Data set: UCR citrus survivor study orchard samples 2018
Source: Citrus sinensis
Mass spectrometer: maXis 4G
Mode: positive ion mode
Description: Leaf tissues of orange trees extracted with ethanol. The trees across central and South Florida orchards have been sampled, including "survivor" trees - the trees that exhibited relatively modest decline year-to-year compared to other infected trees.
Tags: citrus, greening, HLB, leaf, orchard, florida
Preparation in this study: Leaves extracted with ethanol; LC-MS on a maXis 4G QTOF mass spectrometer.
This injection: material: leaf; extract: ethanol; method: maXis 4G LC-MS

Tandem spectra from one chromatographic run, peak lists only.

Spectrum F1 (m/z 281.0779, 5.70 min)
ProductMz	abundance
281.0787	999
181.0880	78
266.1533	58
196.1138	42
224.1081	25
168.0777	22
180.0793	13
238.1595	13
182.0952	10
236.1420	9
267.0515	8
183.1040	8
165.0691	8
179.0730	7

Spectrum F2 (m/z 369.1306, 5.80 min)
ProductMz	abundance
369.1316	999
267.0626	142
285.0735	60
203.0693	24
268.0656	22
367.1503	14
286.0769	12
309.1474	12
175.0382	7
267.0999	7

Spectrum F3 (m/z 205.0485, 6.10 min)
ProductMz	abundance
205.0486	999
120.0792	575
177.0531	141
149.0584	93
134.0345	40
162.0331	40
178.0567	34
85.0646	29
145.0254	27
91.0542	26
121.0616	23

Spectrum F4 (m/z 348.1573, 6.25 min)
ProductMz	abundance
348.1578	999
105.0328	145
246.0896	136
224.1068	98
247.0911	21
225.1101	18
264.1009	18
106.0368	15
229.0868	12
125.0559	7
262.0800	7
104.0688	6
329.1418	6
273.0740	6

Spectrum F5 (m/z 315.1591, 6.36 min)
ProductMz	abundance
203.0338	999
315.1608	469
286.0699	439
259.0964	246
204.0383	88
175.0388	87
258.0762	56
260.1009	56
287.0732	51
282.0787	50
284.0561	48
257.0793	41

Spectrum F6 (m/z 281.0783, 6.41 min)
ProductMz	abundance
281.0788	999
134.0595	327
135.0431	125
220.1089	85
236.1398	66
168.0816	63
182.0928	58
257.0431	57
264.1388	56
210.0875	55
109.0599	53
115.0742	45
275.0571	41
145.0890	38

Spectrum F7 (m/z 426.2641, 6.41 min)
ProductMz	abundance
426.2644	999
121.0270	574
180.0640	242
424.2032	238
264.1242	96
203.0691	78
262.1064	56
424.1493	43
164.0740	43
301.1097	34
122.0322	33
173.0934	32
175.0425	31
205.0860	31

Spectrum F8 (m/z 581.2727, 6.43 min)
ProductMz	abundance
581.2732	999
356.1469	315
578.2038	198
266.0806	191
327.1611	156
579.2771	107
578.2712	95
340.1152	80
259.0956	80
579.2158	73
229.0863	72
282.1521	65
324.1246	55
349.1356	52

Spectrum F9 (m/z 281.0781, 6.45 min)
ProductMz	abundance
281.0786	999
266.1524	56
213.0572	54
265.0832	49
234.1235	48
236.1375	34
181.0899	29
189.0515	27
146.1006	27
171.0782	27
253.0404	26
265.1203	26
147.0786	25
172.9534	25

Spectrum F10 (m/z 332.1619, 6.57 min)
ProductMz	abundance
332.1627	999
264.0995	38
263.0900	31
298.0975	19
229.0896	15
195.0713	9
214.0611	8
129.0292	7
157.0515	7
142.0391	7
189.0412	7
330.1412	7
314.3092	7
95.0831	6

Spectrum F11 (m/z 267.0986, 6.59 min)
ProductMz	abundance
267.0994	999
250.1589	80
196.1096	31
134.0603	29
184.1119	27
235.1363	25
192.0762	17
183.1083	17
234.1321	16
181.0888	16
136.0645	15
135.0601	12
186.0935	12
226.1538	11

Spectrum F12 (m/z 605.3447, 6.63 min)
ProductMz	abundance
361.2346	999
259.1660	375
362.2385	241
269.2075	237
161.1334	132
260.1707	59
121.1001	42
125.0579	41
349.1406	41
